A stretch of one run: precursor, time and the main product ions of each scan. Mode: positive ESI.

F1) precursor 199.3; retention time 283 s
# m/z,intensidad
56.0,0.08
71.1,0.10
79.1,0.12
80.1,0.14
85.1,0.05
92.1,0.22
93.2,0.28
94.2,0.65
97.1,0.06
108.2,0.16
108.2,0.13
115.1,0.19
118.2,0.33
122.2,0.12
135.2,0.13
136.1,0.06
136.2,1.00
146.2,0.13
154.2,0.18
159.1,0.05
164.2,0.71
182.3,0.20

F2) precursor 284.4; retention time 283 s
# m/z,intensidad
59.1,0.29
87.1,0.04
89.1,0.17
103.2,0.05
117.2,1.00
133.2,0.15
161.2,0.06
173.5,0.09
210.4,0.14
225.3,0.05
266.4,0.08
267.4,0.27
284.4,0.44
284.5,0.30
284.5,0.09
284.6,0.08

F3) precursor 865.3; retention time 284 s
# m/z,intensidad
138.2,0.10
142.2,0.40
144.2,0.14
173.5,0.88
173.6,0.35
187.3,1.00
188.3,0.12
253.4,0.15
312.5,0.11
330.5,0.52
331.5,0.14
401.6,0.12
510.6,0.11
544.8,0.17
545.8,0.12
629.4,0.12
648.0,0.19
659.9,0.15
731.1,0.11
762.1,0.17
763.1,0.17
865.3,0.33

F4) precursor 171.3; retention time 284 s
# m/z,intensidad
55.1,0.04
67.1,0.61
71.1,0.35
79.1,0.15
85.1,1.00
95.1,0.42
113.2,0.36
123.2,0.54
127.2,0.42
141.2,0.11
155.2,0.08
159.2,0.08

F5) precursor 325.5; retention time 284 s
# m/z,intensidad
171.3,0.02
234.3,0.02
251.4,0.32
252.4,0.03
266.4,0.02
266.4,0.24
267.4,0.02
293.4,0.02
295.4,0.03
308.4,0.02
308.5,0.02
310.5,0.17
311.5,0.02
325.5,0.03
325.5,1.00
325.5,0.03

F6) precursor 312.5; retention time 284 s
# m/z,intensidad
74.1,0.14
80.1,0.10
95.2,0.12
133.2,0.09
152.2,0.09
161.3,0.20
176.2,0.11
193.3,0.13
202.3,0.09
203.3,0.09
220.4,0.17
248.4,0.18
266.4,0.74
294.4,0.15
312.5,1.00
312.5,0.30
312.5,0.43

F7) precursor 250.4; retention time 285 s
# m/z,intensidad
58.1,0.06
91.1,0.56
105.1,0.03
120.2,0.02
158.3,0.22
190.3,0.03
191.3,0.03
219.3,0.08
232.3,0.08
232.3,0.04
232.4,0.04
233.4,0.03
250.3,0.03
250.4,0.11
250.4,0.19
250.4,1.00
250.5,0.06

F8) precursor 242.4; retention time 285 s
# m/z,intensidad
80.1,0.07
88.1,0.09
93.2,0.04
95.2,0.16
122.2,1.00
126.2,0.04
150.2,0.12
168.3,0.05
182.3,0.80
242.4,0.55

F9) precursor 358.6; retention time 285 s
# m/z,intensidad
87.1,0.33
89.1,0.65
103.1,1.00
131.2,0.14
133.2,0.51
147.2,0.12
175.3,0.09
177.3,0.10
207.3,0.07
235.4,0.08
295.5,0.09
323.4,0.07
323.5,0.05
341.5,0.49
342.5,0.08
358.6,0.13
358.6,0.05

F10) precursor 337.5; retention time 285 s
# m/z,intensidad
146.8,0.02
259.4,0.06
260.3,0.06
273.4,0.06
277.4,0.10
287.4,0.19
292.4,0.06
305.4,0.28
305.5,0.05
306.4,0.05
319.4,0.16
319.5,0.07
320.4,0.12
320.5,0.06
337.5,1.00
337.5,0.68
337.6,0.24

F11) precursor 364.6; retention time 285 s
# m/z,intensidad
124.2,0.03
173.5,0.02
305.4,0.02
314.5,0.03
332.5,0.24
333.4,0.08
333.5,0.03
333.5,0.05
346.5,0.02
347.5,0.06
347.5,0.05
364.5,0.09
364.5,0.19
364.6,1.00
364.6,0.02
364.6,0.02

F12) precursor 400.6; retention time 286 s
# m/z,intensidad
111.2,0.26
127.2,0.35
155.2,0.32
187.2,0.27
215.3,0.27
259.4,0.29
301.4,0.41
305.4,0.34
319.4,0.19
319.4,0.66
337.5,0.50
347.4,0.17
347.5,0.74
347.5,0.28
365.4,0.45
365.5,1.00
365.5,0.32
383.5,0.79
400.6,0.48
400.6,0.30
400.6,0.76

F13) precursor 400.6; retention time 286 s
# m/z,intensidad
129.1,0.13
173.5,0.35
217.3,0.24
243.3,0.13
275.4,0.28
293.4,0.27
303.4,0.32
307.4,0.27
321.4,0.52
321.5,0.39
331.4,0.15
331.4,0.28
335.4,0.17
339.4,0.61
349.4,0.57
349.5,0.69
353.4,0.14
367.5,1.00
367.5,0.84
385.5,0.55
385.5,0.51

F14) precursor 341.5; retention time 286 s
# m/z,intensidad
87.1,0.40
89.1,0.62
103.1,1.00
133.2,0.43
219.3,0.21
234.3,0.24
261.4,0.23
278.4,0.21
296.4,0.21
307.4,0.40
323.4,0.22
324.4,0.39
324.5,0.33
325.5,0.40
341.5,0.28
341.5,0.88
341.6,0.81

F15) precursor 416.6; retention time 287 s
# m/z,intensidad
89.1,0.25
133.2,0.21
173.5,0.20
239.4,0.73
317.4,0.22
335.4,0.40
345.5,0.17
353.4,0.09
353.5,0.38
363.5,0.52
363.5,0.27
381.5,0.08
381.5,1.00
381.5,0.26
399.5,0.44
416.6,0.29
416.6,0.26
416.6,0.58
416.7,0.15

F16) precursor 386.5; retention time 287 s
# m/z,intensidad
85.1,0.23
173.5,0.31
239.4,0.48
245.4,0.35
277.4,0.38
287.4,0.29
305.4,0.63
319.4,0.20
323.4,0.61
333.4,0.48
333.5,0.54
351.5,1.00
351.5,0.69
368.5,0.30
369.5,0.69
369.5,0.43
386.5,0.40
386.6,0.69

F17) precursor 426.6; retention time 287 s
# m/z,intensidad
327.4,0.27
331.4,0.14
345.5,0.37
363.5,0.30
373.5,0.45
391.5,0.94
408.5,0.28
409.6,0.75
410.6,0.35
426.6,1.00

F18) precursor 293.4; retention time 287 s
# m/z,intensidad
163.2,0.18
173.5,0.05
216.3,0.08
233.4,0.33
234.3,0.07
243.4,0.04
247.4,0.05
248.4,0.08
261.4,0.14
261.4,0.05
275.4,0.27
276.4,0.05
276.4,0.12
293.4,0.10
293.4,1.00
293.5,0.24

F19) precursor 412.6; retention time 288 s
# m/z,intensidad
103.1,0.15
127.2,0.20
173.5,0.22
197.2,0.48
285.4,0.23
313.4,0.27
331.4,0.19
331.4,0.41
349.5,0.37
359.5,0.47
359.5,0.25
377.5,0.15
377.5,1.00
394.5,0.26
394.5,0.29
395.5,0.80
396.5,0.25
412.5,0.26
412.6,0.70
412.6,0.74
412.6,0.33

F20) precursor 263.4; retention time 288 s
# m/z,intensidad
89.1,0.03
113.2,0.05
116.2,0.07
120.2,0.06
146.9,0.01
157.2,0.06
175.3,0.06
189.3,0.04
203.3,0.04
203.3,0.15
216.3,0.04
231.3,0.33
245.4,0.10
263.3,0.02
263.4,0.09
263.4,1.00
263.4,0.09
263.4,0.07

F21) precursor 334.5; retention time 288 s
# m/z,intensidad
85.1,0.01
138.2,0.01
173.5,0.02
176.3,0.09
275.4,0.01
290.5,0.02
303.4,0.02
316.4,0.05
316.5,0.01
317.4,0.01
317.5,0.02
334.5,0.02
334.5,0.02
334.5,0.08
334.5,1.00
334.6,0.03

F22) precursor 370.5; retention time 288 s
# m/z,intensidad
173.5,0.20
203.3,0.16
229.3,0.17
261.4,0.16
289.4,0.25
307.4,0.08
307.4,0.20
317.4,0.24
335.4,0.30
335.5,0.20
352.5,0.22
353.5,0.38
370.5,0.34
370.6,0.35
370.6,0.19
370.6,0.80
370.6,1.00

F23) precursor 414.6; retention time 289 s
# m/z,intensidad
127.2,0.18
155.2,0.17
173.5,0.27
273.4,0.23
315.4,0.34
319.4,0.15
319.4,0.25
333.4,0.45
333.5,0.47
351.5,0.41
351.5,0.28
361.4,0.28
361.5,0.55
365.4,0.13
379.5,0.85
379.5,1.00
397.5,0.49
397.5,0.60
414.6,0.32
414.6,0.35

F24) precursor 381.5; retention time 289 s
# m/z,intensidad
304.4,0.09
331.5,0.10
340.5,0.10
347.5,0.14
349.4,0.10
349.5,0.14
363.5,0.17
363.5,0.28
364.5,0.16
364.5,0.22
364.5,0.11
365.5,0.18
381.5,0.26
381.5,1.00
381.6,0.60
381.6,0.12

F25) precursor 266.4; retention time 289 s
# m/z,intensidad
99.1,0.06
188.3,0.06
216.3,0.12
230.3,0.07
234.3,0.14
248.4,1.00
249.4,0.06
266.4,0.57

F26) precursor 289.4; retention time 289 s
# m/z,intensidad
214.3,0.05
229.4,0.14
242.3,0.05
257.4,1.00
271.4,0.14
289.4,0.16
289.4,0.36

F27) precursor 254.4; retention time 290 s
# m/z,intensidad
95.2,0.03
105.2,0.03
114.2,0.04
152.3,0.03
194.3,0.03
198.3,0.09
208.4,0.03
218.4,0.14
222.3,0.06
236.3,0.03
236.4,0.04
236.4,0.19
254.4,0.04
254.4,0.09
254.4,1.00
254.5,0.04

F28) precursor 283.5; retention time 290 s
# m/z,intensidad
81.2,0.05
95.2,0.06
98.2,0.05
107.2,0.06
135.2,0.05
168.3,0.50
206.3,0.05
230.4,0.07
252.3,0.05
265.5,1.00
266.4,0.07
266.4,0.06
283.4,0.18
283.5,0.08
283.5,0.70
283.5,0.06

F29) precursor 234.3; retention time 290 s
# m/z,intensidad
111.2,0.03
129.2,0.07
131.2,0.03
146.8,0.01
146.9,0.02
146.9,0.01
157.2,0.02
171.3,0.04
174.3,0.07
175.2,0.01
185.2,0.01
188.3,0.04
190.3,0.03
190.3,0.04
199.3,0.06
202.3,0.04
206.3,0.05
216.3,0.04
234.3,0.03
234.3,1.00
234.4,0.79
234.4,0.52

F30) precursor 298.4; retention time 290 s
# m/z,intensidad
59.1,0.21
103.1,0.17
103.2,0.17
117.2,1.00
161.2,0.05
223.3,0.11
235.4,0.04
281.4,0.07
298.4,0.05
298.4,0.04
298.5,0.10
298.5,0.06
298.5,0.19
298.5,0.05

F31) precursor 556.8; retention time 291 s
# m/z,intensidad
82.1,0.16
83.1,0.61
110.2,0.89
111.2,0.15
124.2,0.14
130.2,0.12
142.2,0.20
160.3,1.00
173.5,0.47
174.3,0.93
243.4,0.12
366.6,0.14
457.6,0.16
475.6,0.12
485.6,0.11
503.7,0.11
521.6,0.17
521.7,0.26
538.7,0.11
539.7,0.18
556.8,0.22
556.8,0.24

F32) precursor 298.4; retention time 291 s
# m/z,intensidad
59.1,0.22
103.1,0.19
103.2,0.17
117.2,1.00
161.2,0.06
173.5,0.07
223.3,0.11
235.4,0.05
280.4,0.06
281.4,0.07
298.4,0.08
298.4,0.04
298.5,0.13
298.5,0.10
298.5,0.28
298.5,0.08

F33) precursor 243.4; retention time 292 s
# m/z,intensidad
70.1,0.29
86.2,0.38
130.2,1.00
141.2,0.05
243.4,0.10
243.4,0.07
243.4,0.11

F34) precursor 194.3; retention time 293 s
# m/z,intensidad
59.1,0.61
60.1,0.29
95.1,0.06
99.9,0.03
106.2,0.07
112.1,0.07
121.2,0.05
127.1,0.03
134.2,0.06
135.2,0.23
143.1,0.03
148.2,0.07
149.2,0.12
150.2,0.14
152.2,0.06
173.5,0.13
176.3,0.09
194.2,0.05
194.3,0.27
194.3,1.00
194.3,0.15
194.4,0.06

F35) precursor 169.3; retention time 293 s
# m/z,intensidad
55.1,0.12
57.1,0.09
67.1,0.13
69.1,0.22
81.2,0.35
83.1,0.09
85.1,0.09
95.1,0.11
95.2,0.49
99.2,0.14
109.2,0.58
111.2,0.59
123.2,0.65
127.2,0.36
141.2,1.00
151.2,0.15
169.2,0.34
169.3,0.65

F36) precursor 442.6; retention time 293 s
# m/z,intensidad
169.2,0.09
173.5,0.28
329.4,0.21
343.5,0.24
347.4,0.09
347.5,0.27
361.5,0.50
375.4,0.10
375.5,0.20
379.5,0.29
389.5,0.16
389.5,0.54
389.5,0.24
393.5,0.11
407.5,0.27
407.5,1.00
407.6,0.27
408.5,0.25
425.6,0.75
426.6,0.22
442.6,0.57
442.6,0.31

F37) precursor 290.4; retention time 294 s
# m/z,intensidad
101.2,0.25
109.2,0.25
111.2,0.20
121.2,0.14
123.2,0.14
127.2,0.33
139.2,0.19
167.3,0.20
169.3,1.00
185.3,0.17
227.4,0.26
255.4,0.12
290.4,0.29
290.4,0.19
290.5,0.94
290.5,0.28

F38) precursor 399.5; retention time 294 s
# m/z,intensidad
111.2,0.04
129.2,0.03
173.5,0.03
273.4,0.04
297.4,0.04
319.4,0.02
319.4,0.06
323.4,0.03
335.4,0.02
337.5,0.05
347.5,0.06
364.5,0.03
365.4,0.03
365.5,0.15
367.5,0.13
382.5,0.04
382.5,0.05
383.5,0.08
399.5,1.00
399.6,0.06

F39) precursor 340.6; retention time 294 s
# m/z,intensidad
96.2,0.17
113.2,0.08
114.2,0.20
209.4,0.47
210.4,0.04
226.4,0.07
227.4,0.23
322.6,0.83
323.6,0.14
340.6,1.00

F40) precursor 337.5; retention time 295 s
# m/z,intensidad
260.4,0.08
277.4,0.12
278.4,0.09
287.4,0.09
288.4,0.08
292.4,0.09
305.4,0.23
305.5,0.14
306.4,0.14
319.4,0.30
319.5,0.16
320.4,0.22
320.5,0.11
337.5,0.72
337.5,1.00
337.5,0.43

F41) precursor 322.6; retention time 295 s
# m/z,intensidad
96.2,0.11
113.2,0.11
114.2,0.17
209.4,0.43
226.4,0.07
273.4,0.07
274.3,0.03
281.4,0.10
291.4,0.06
291.4,0.11
305.4,0.07
305.5,0.11
306.4,0.06
322.4,0.14
322.5,0.27
322.5,1.00
322.6,0.58

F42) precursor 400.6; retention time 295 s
# m/z,intensidad
173.5,0.21
259.4,0.21
301.4,0.29
305.4,0.25
319.4,0.51
337.4,0.21
337.5,0.44
347.5,0.52
347.5,0.25
365.4,0.29
365.5,1.00
366.5,0.19
383.5,0.65
400.5,0.53
400.6,0.22
400.6,0.20
400.6,0.61

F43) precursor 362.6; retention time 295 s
# m/z,intensidad
232.3,0.04
243.3,0.02
250.3,0.03
267.4,0.02
271.3,0.03
281.4,0.04
299.4,0.03
303.4,0.02
309.4,0.04
321.5,0.03
327.4,0.04
331.5,0.04
345.5,0.03
345.5,0.05
362.5,0.04
362.5,0.18
362.6,0.32
362.6,1.00

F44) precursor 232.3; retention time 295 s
# m/z,intensidad
55.1,0.09
55.1,0.16
83.1,0.12
85.1,1.00
87.1,0.11
99.1,0.57
106.1,0.04
109.2,0.10
115.2,0.37
137.2,0.48
155.2,0.55
165.2,0.31
183.2,0.71
197.3,0.08
201.3,0.52
215.3,0.18
232.3,0.05
232.3,0.07
232.4,0.22
232.4,0.07
232.4,0.82

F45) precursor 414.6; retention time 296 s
# m/z,intensidad
99.1,0.29
127.2,0.22
155.2,0.31
169.2,0.98
173.2,0.17
187.2,0.28
287.4,0.23
315.4,0.28
319.4,0.17
333.4,0.35
333.5,0.50
351.5,0.37
351.5,0.26
361.4,0.31
361.5,0.51
379.5,0.85
379.5,1.00
397.5,0.58
397.5,0.55
414.5,0.41
414.6,0.45

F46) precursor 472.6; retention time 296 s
# m/z,intensidad
197.2,0.18
215.3,0.21
359.5,0.19
373.5,0.38
377.5,0.14
391.5,0.42
401.5,0.30
405.5,0.19
409.5,0.23
409.6,0.30
419.5,0.26
419.5,0.65
419.6,0.26
437.5,0.37
437.6,1.00
437.6,0.29
438.6,0.28
455.6,0.22
455.6,0.48
456.6,0.21
472.7,0.53
472.7,0.24

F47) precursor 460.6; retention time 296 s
# m/z,intensidad
89.1,0.29
283.5,0.74
347.4,0.15
347.5,0.28
361.5,0.44
365.4,0.21
379.5,0.42
379.5,0.60
389.5,0.42
393.5,0.39
397.5,0.31
397.5,0.27
407.5,0.35
407.5,0.96
411.5,0.16
425.5,0.66
425.6,1.00
426.6,0.29
443.6,0.54
460.6,0.59
460.7,0.92
460.7,0.65

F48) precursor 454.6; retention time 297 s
# m/z,intensidad
127.2,0.01
327.4,0.02
355.5,0.03
358.6,0.04
373.5,0.04
391.5,0.03
401.5,0.05
401.6,0.03
405.5,0.03
419.5,0.03
419.6,0.08
419.6,0.03
420.6,0.04
423.6,0.03
436.6,0.02
437.6,0.09
437.6,0.03
438.6,0.05
454.7,1.00
454.7,0.13
454.7,0.01

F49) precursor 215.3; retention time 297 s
# m/z,intensidad
55.1,0.25
67.1,0.16
81.2,0.19
85.1,0.87
87.1,0.16
91.1,0.19
93.1,0.05
93.2,0.22
95.1,0.28
99.1,0.27
109.2,0.30
115.2,0.32
119.2,0.13
123.2,0.11
137.2,1.00
137.2,0.15
155.2,0.46
165.2,0.33
165.3,0.12
173.5,0.14
183.2,0.15

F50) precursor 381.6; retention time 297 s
# m/z,intensidad
95.2,0.05
105.2,0.24
109.2,0.06
118.2,0.04
119.2,0.12
145.2,0.04
164.2,0.04
196.3,0.03
201.4,0.06
211.4,0.04
229.4,0.12
246.4,0.18
247.4,0.03
381.5,0.08
381.6,0.06
381.6,1.00

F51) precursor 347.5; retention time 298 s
# m/z,intensidad
241.3,0.19
242.3,0.08
255.4,0.04
283.4,0.06
287.4,0.06
315.4,1.00
316.5,0.18
347.5,0.04
347.5,0.47
347.5,0.05

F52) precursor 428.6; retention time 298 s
# m/z,intensidad
69.1,0.19
89.1,0.24
111.2,0.20
129.2,0.20
169.2,0.14
347.5,0.39
365.5,0.40
375.5,0.47
375.5,0.32
393.5,0.10
393.5,1.00
393.5,0.47
394.5,0.20
410.6,0.23
411.5,0.64
411.6,0.48
412.5,0.22
428.6,0.45
428.6,0.37
428.7,0.10

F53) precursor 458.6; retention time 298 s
# m/z,intensidad
173.5,0.21
359.5,0.26
363.5,0.24
373.5,0.11
377.5,0.11
377.5,0.47
387.5,0.22
395.5,0.35
405.5,0.67
405.6,0.37
409.5,0.21
423.5,0.13
423.5,1.00
423.6,0.50
424.5,0.26
441.6,0.53
441.6,0.21
458.6,0.25
458.6,0.49
458.7,0.17

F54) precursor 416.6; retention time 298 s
# m/z,intensidad
149.2,0.21
201.3,0.42
277.4,0.29
305.4,0.15
305.4,0.34
319.4,0.36
323.4,0.30
337.4,0.36
337.5,0.61
347.5,0.34
351.5,0.31
355.5,0.34
355.5,0.29
365.4,0.25
365.5,0.71
383.5,0.51
383.5,1.00
401.5,0.44
401.6,0.30

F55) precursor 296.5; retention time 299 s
# m/z,intensidad
87.1,0.46
89.1,0.48
103.1,1.00
131.2,0.29
133.2,0.20
147.2,0.13
175.3,0.18
177.3,0.17
191.3,0.11
238.2,0.10
251.4,0.20
264.4,0.17
269.4,0.09
279.4,0.41
296.4,0.18
296.5,0.18
296.5,0.70
296.5,0.27

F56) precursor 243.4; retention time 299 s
# m/z,intensidad
70.1,0.41
86.2,0.28
130.2,1.00
243.4,0.13

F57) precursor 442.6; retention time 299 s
# m/z,intensidad
127.2,0.12
169.2,0.09
343.5,0.32
347.5,0.23
361.5,0.44
365.4,0.09
371.5,0.19
375.5,0.17
379.5,0.19
379.5,0.37
389.5,0.13
389.5,0.57
389.5,0.24
407.5,0.25
407.5,1.00
407.6,0.24
408.5,0.23
425.5,0.19
425.6,0.62
426.6,0.17
442.6,0.45
442.7,0.13

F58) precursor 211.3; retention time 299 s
# m/z,intensidad
55.1,0.13
79.1,0.15
81.2,0.17
95.1,0.08
105.2,0.12
109.2,0.63
111.2,0.20
123.2,0.29
133.2,0.13
137.2,0.10
147.2,0.13
151.2,1.00
153.2,0.56
165.3,0.40
169.3,0.39
193.3,0.24
211.3,0.22

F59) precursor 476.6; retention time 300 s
# m/z,intensidad
75.1,0.57
99.1,0.29
117.2,0.60
129.2,0.51
131.2,0.32
159.2,0.53
173.3,0.40
191.3,0.23
377.5,0.13
395.5,0.33
405.5,0.32
405.6,0.26
409.5,0.24
423.5,0.44
441.5,0.22
441.6,0.65
459.6,0.35
459.6,0.26
459.7,0.66
476.7,1.00
476.7,0.95
476.7,0.27

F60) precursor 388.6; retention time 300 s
# m/z,intensidad
87.1,0.04
89.1,1.00
133.2,0.71
134.2,0.04
177.3,0.22
327.5,0.05
371.6,0.56
372.6,0.11

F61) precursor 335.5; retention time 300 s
# m/z,intensidad
229.3,0.12
230.3,0.05
243.4,0.06
271.4,0.10
275.4,0.06
303.4,0.05
303.4,0.81
304.4,0.05
304.4,0.13
317.4,0.05
317.5,0.09
318.4,0.10
335.5,0.18
335.5,1.00
335.5,0.45
335.6,0.07

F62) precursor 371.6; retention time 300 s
# m/z,intensidad
89.1,1.00
101.2,0.06
129.2,0.06
130.2,0.07
133.2,0.57
177.3,0.14
291.4,0.08
309.4,0.05
319.4,0.09
337.4,0.06
337.5,0.14
354.5,0.07
355.5,0.11
371.5,0.07
371.6,0.06
371.6,0.11

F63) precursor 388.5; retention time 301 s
# m/z,intensidad
89.1,1.00
133.2,0.75
177.3,0.24
221.4,0.04
283.5,0.05
327.5,0.05
371.6,0.75
372.6,0.06

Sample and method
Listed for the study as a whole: Synechococcus, environmental samples
Instrument: Orbitrap ID-X
Run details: extract: PPL solid-phase extraction; method: Orbitrap ID-X, positive mode, MS2
Study: DOM Interlab-LCMS 2021 - lab13
Keywords: DOM, Interlab study
